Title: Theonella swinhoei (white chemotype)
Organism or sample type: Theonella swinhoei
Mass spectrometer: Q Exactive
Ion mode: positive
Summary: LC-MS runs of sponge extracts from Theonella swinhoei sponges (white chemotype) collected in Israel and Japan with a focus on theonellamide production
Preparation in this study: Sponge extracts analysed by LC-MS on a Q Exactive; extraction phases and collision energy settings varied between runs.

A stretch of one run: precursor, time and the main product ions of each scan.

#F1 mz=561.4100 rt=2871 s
157.1225; I=40
175.1329; I=100
191.1431; I=17
225.0428; I=15
227.2004; I=63
233.1745; I=33
249.0803; I=14
265.0738; I=13
299.0613; I=30
301.1407; I=15
312.3260; I=26
337.1817; I=33
338.1871; I=11
355.1921; I=25
357.2090; I=12
413.2662; I=63
430.2606; I=13
449.2232; I=29
486.3209; I=67
487.3245; I=16
501.1225; I=16
542.3842; I=19

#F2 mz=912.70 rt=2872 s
71.0863; I=3
81.0705; I=2
85.1020; I=2
89.0603; I=5
95.0860; I=4
109.1015; I=2
227.2005; I=100
228.2039; I=14
255.2317; I=88
256.2351; I=16

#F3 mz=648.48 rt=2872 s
135.1170; I=3
149.1325; I=3
175.1330; I=3
227.2005; I=14
228.2043; I=2
264.2683; I=7
276.2681; I=3
278.2840; I=6
283.2626; I=2
303.3045; I=5
312.3258; I=100
313.3291; I=15
321.3148; I=5
338.3417; I=7

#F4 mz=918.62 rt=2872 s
205.1222; I=4
219.1743; I=14
227.2005; I=4
259.1692; I=4
365.1954; I=4
415.1748; I=100
416.1779; I=29
417.1801; I=5
471.2376; I=68
472.2409; I=23
473.2430; I=5
527.3002; I=63
528.3036; I=23
529.3065; I=5
563.2274; I=25
564.2308; I=10
619.2901; I=17
620.2936; I=8
675.3527; I=14
676.3557; I=8
731.4150; I=12
732.4180; I=8

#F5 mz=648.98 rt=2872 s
135.1170; I=3
149.1326; I=2
175.1329; I=3
227.2005; I=11
264.2684; I=13
276.2687; I=3
278.2840; I=9
303.3046; I=5
312.3258; I=100
313.3291; I=18
321.3145; I=5
338.3416; I=7

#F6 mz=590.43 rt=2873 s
165.0915; I=6
169.0264; I=8
175.1330; I=100
176.1366; I=11
177.1122; I=6
227.2003; I=29
233.1745; I=40
234.1780; I=8
251.1852; I=6
255.2314; I=6
264.0652; I=6
285.0097; I=8
291.2157; I=7
304.0979; I=6
307.2611; I=14
309.2266; I=5
309.2781; I=6
312.3261; I=29
321.1696; I=8
321.2762; I=5
362.1391; I=7
413.2655; I=7

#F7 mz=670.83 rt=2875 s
149.0234; I=2
175.1330; I=4
227.2005; I=18
285.0093; I=5
299.0616; I=4
312.3258; I=100
313.3288; I=24
314.3319; I=2
355.0696; I=6
356.0699; I=2
359.0283; I=3

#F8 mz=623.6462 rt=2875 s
57.0343; I=2
59.0500; I=13
87.0445; I=2
88.0762; I=4
102.0920; I=2
119.0856; I=4
227.2005; I=18
228.2039; I=13
312.3258; I=100
313.3290; I=25
314.3319; I=2

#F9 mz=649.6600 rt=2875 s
135.1170; I=3
149.1322; I=3
175.1331; I=4
227.2004; I=10
264.2684; I=34
278.2840; I=15
279.2875; I=3
283.2626; I=3
303.3043; I=4
312.3258; I=100
313.3291; I=24
321.3142; I=4
338.3416; I=7

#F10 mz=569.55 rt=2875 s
123.1171; I=8
133.0861; I=7
137.1324; I=4
149.0234; I=8
157.1224; I=12
159.1381; I=4
175.1330; I=24
227.2005; I=100
228.2040; I=18
233.1746; I=8
255.2309; I=5
257.2473; I=20
258.2510; I=3
271.2633; I=9
285.2782; I=26
286.2812; I=5
312.3258; I=13
313.3286; I=4
383.1400; I=5
422.8038; I=3
439.2026; I=18
440.2065; I=6

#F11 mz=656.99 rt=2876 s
149.0234; I=6
157.1224; I=25
159.1380; I=6
175.1330; I=61
176.1364; I=6
227.2005; I=100
228.2038; I=16
233.1746; I=25
264.2683; I=10
278.2844; I=8
288.2685; I=6
291.2159; I=5
299.0612; I=4
307.2633; I=8
309.2259; I=5
312.3258; I=42
313.3294; I=11
356.2116; I=5
357.2071; I=4
367.2675; I=5
576.4963; I=39
577.4990; I=17

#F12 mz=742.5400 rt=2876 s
167.0556; I=9
175.1330; I=16
219.1743; I=17
227.2005; I=15
285.0092; I=12
299.0614; I=37
300.0617; I=10
312.3259; I=32
313.2734; I=100
313.3261; I=9
314.2768; I=28
336.1743; I=14
338.1954; I=39
339.1976; I=25
340.2044; I=10
355.0700; I=12
356.2116; I=83
357.2093; I=88
358.2117; I=20
359.0283; I=28
374.2224; I=25
375.2200; I=28

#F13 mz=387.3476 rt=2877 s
55.0551; I=8
57.0343; I=7
57.0708; I=71
59.0500; I=12
67.0550; I=13
69.0707; I=18
71.0863; I=79
81.0705; I=27
83.0862; I=18
85.1018; I=40
87.0447; I=6
89.0603; I=45
95.0861; I=41
97.1017; I=17
101.0602; I=38
109.1016; I=21
111.0445; I=60
111.1172; I=8
123.1171; I=8
129.0549; I=100
133.0861; I=16
147.0652; I=21

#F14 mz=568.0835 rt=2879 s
123.1171; I=6
133.0861; I=5
149.0232; I=7
157.1222; I=12
175.1329; I=20
224.2367; I=4
227.2005; I=100
228.2037; I=10
233.1748; I=8
255.2316; I=6
256.2631; I=4
257.2471; I=23
271.2621; I=8
285.2782; I=19
312.3260; I=13
383.1396; I=8
407.8178; I=5
425.8275; I=9
426.8275; I=5
439.2024; I=19
440.2063; I=7
481.8175; I=3

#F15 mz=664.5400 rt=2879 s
157.1222; I=6
171.1379; I=65
172.1413; I=8
175.1330; I=15
199.1692; I=7
227.2004; I=88
228.2038; I=16
233.1748; I=6
255.2316; I=8
264.2684; I=45
265.2717; I=8
276.2684; I=25
277.2716; I=5
278.2839; I=76
279.2874; I=13
283.2628; I=100
284.2664; I=21
312.3257; I=10
356.2115; I=11
357.2095; I=12
375.2198; I=4
532.5087; I=4

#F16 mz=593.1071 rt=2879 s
133.0860; I=3
149.0233; I=4
157.1223; I=8
175.1328; I=18
223.0634; I=4
225.0427; I=4
227.2003; I=4
233.1744; I=7
239.0945; I=6
242.2476; I=6
254.2475; I=6
256.2634; I=3
282.2795; I=3
284.2948; I=4
285.0093; I=18
286.0094; I=4
299.0613; I=10
312.3256; I=100
313.3289; I=18
355.0695; I=8
418.9944; I=3
577.5305; I=7

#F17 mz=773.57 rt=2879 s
175.1330; I=100
176.1363; I=11
184.0733; I=82
225.0426; I=16
227.2000; I=23
233.1745; I=45
255.2320; I=16
264.2683; I=13
285.0095; I=22
291.2167; I=11
299.0615; I=29
307.2627; I=36
312.3258; I=32
323.2582; I=8
336.1769; I=9
355.0696; I=27
356.2116; I=20
357.2109; I=12
359.0282; I=28
413.2668; I=9
436.2831; I=9
603.5450; I=9

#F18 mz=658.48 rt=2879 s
149.0233; I=10
157.1223; I=40
159.1380; I=10
175.1329; I=93
176.1364; I=10
227.2005; I=100
228.2039; I=29
233.1747; I=40
264.2686; I=24
276.2683; I=14
278.2840; I=38
288.2691; I=7
290.2836; I=10
291.2171; I=8
307.2622; I=15
312.3258; I=53
313.3286; I=15
356.2106; I=7
447.2910; I=7
576.4958; I=59
577.4988; I=31
578.5047; I=11

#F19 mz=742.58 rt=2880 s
175.1330; I=18
185.9974; I=8
219.1743; I=18
227.2003; I=15
285.0095; I=11
299.0617; I=31
312.3258; I=34
313.2735; I=59
313.3267; I=9
314.2765; I=16
336.1737; I=14
337.1794; I=8
338.1939; I=40
339.1972; I=27
340.2040; I=11
355.0699; I=11
356.2116; I=85
357.2092; I=100
358.2118; I=18
359.0284; I=24
374.2217; I=23
375.2200; I=32

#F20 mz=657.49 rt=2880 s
157.1223; I=25
159.1381; I=5
175.1329; I=63
176.1365; I=5
227.2004; I=100
228.2041; I=17
233.1745; I=24
251.1848; I=4
264.2677; I=11
276.2682; I=9
278.2840; I=19
288.2684; I=7
307.2627; I=8
309.2262; I=4
312.3257; I=38
313.3296; I=13
356.2124; I=7
357.2071; I=6
367.2688; I=5
576.4962; I=55
577.4998; I=22
578.5010; I=6

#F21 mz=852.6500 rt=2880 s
227.2005; I=94
228.2038; I=16
255.2317; I=100
256.2350; I=20

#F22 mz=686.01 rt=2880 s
149.0234; I=61
157.1225; I=41
175.1330; I=100
223.0633; I=19
225.0428; I=29
227.2003; I=33
233.1746; I=37
255.2318; I=29
285.0095; I=44
299.0616; I=52
307.2626; I=23
312.3260; I=50
339.1997; I=29
355.0695; I=52
356.2115; I=40
357.2099; I=90
358.2123; I=37
359.0281; I=69
359.2089; I=22
360.0287; I=25
361.0257; I=23
375.2211; I=35

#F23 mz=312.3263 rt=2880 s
57.0707; I=5
69.0707; I=2
71.0863; I=4
74.0607; I=2
81.0705; I=1
83.0861; I=2
85.1019; I=2
88.0763; I=14
95.0858; I=1
97.1015; I=1
100.0761; I=1
102.0917; I=8
116.1072; I=3
130.1224; I=1
200.2005; I=1
312.3257; I=100

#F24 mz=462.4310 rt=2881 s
57.0707; I=29
59.0500; I=24
69.0706; I=36
71.0863; I=35
73.0475; I=29
81.0705; I=100
83.0862; I=18
85.1018; I=33
91.0580; I=27
93.0705; I=22
95.0861; I=74
107.0859; I=33
109.1015; I=67
121.1014; I=33
123.1170; I=33
135.1169; I=37
137.1324; I=19
149.0233; I=25
149.1325; I=24
163.1482; I=15
167.0556; I=19
359.0283; I=27

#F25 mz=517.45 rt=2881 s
115.0758; I=3
117.0912; I=4
167.0556; I=2
227.2004; I=74
228.2038; I=12
240.0810; I=3
254.0963; I=2
299.0615; I=10
336.1731; I=3
338.1935; I=7
339.1974; I=27
340.2014; I=6
347.1766; I=4
355.2108; I=4
356.2125; I=9
357.2083; I=100
358.2113; I=20
374.2230; I=2
375.2188; I=32
376.2218; I=6
403.2393; I=11
404.2435; I=4

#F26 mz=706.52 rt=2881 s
149.0234; I=62
150.0267; I=9
157.1224; I=14
167.0339; I=8
171.1380; I=11
175.1330; I=36
227.2005; I=100
233.1741; I=13
241.2159; I=12
264.2682; I=8
278.2839; I=14
283.2618; I=15
294.2789; I=9
299.0613; I=8
299.2580; I=9
307.2629; I=10
312.3258; I=31
313.2738; I=16
341.1995; I=8
359.2088; I=13
361.0257; I=8
535.4725; I=16

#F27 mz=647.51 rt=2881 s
135.1169; I=3
149.1324; I=2
157.1223; I=3
163.1480; I=2
171.1379; I=24
172.1415; I=3
175.1329; I=7
227.2004; I=21
228.2034; I=3
233.1750; I=2
264.2684; I=27
265.2724; I=5
276.2683; I=13
277.2716; I=4
278.2840; I=41
279.2879; I=7
283.2629; I=35
284.2663; I=7
303.3048; I=5
312.3257; I=100
321.3145; I=5
338.3412; I=8

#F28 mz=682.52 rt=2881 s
149.0234; I=5
157.1226; I=9
175.1329; I=22
227.2009; I=6
233.1751; I=9
264.2677; I=4
278.2836; I=6
307.2627; I=4
312.3259; I=20
337.1821; I=11
338.2007; I=35
339.1992; I=23
340.2028; I=7
341.2365; I=10
355.0697; I=4
355.1906; I=10
356.2116; I=100
357.2098; I=81
358.2119; I=14
359.0283; I=9
374.2222; I=32
375.2199; I=24

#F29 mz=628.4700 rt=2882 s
133.0860; I=3
149.0233; I=8
157.1223; I=7
175.1329; I=15
223.0632; I=2
227.2005; I=100
228.2040; I=16
233.1742; I=5
264.2683; I=12
276.2685; I=7
278.2838; I=18
283.2620; I=2
285.0085; I=4
299.0622; I=2
312.3258; I=13
313.3293; I=9
314.3317; I=5
355.0697; I=5
359.0282; I=3
626.4687; I=22

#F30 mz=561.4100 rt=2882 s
157.1224; I=38
175.1330; I=100
191.1430; I=13
227.2004; I=32
233.1745; I=40
253.8805; I=12
299.0613; I=16
301.1408; I=18
312.3256; I=19
337.1824; I=40
338.1870; I=16
355.1924; I=34
357.2087; I=12
391.2025; I=37
392.2056; I=13
413.2659; I=87
447.2624; I=21
449.2238; I=20
451.2383; I=17
486.3209; I=49
487.3263; I=12
501.1223; I=24
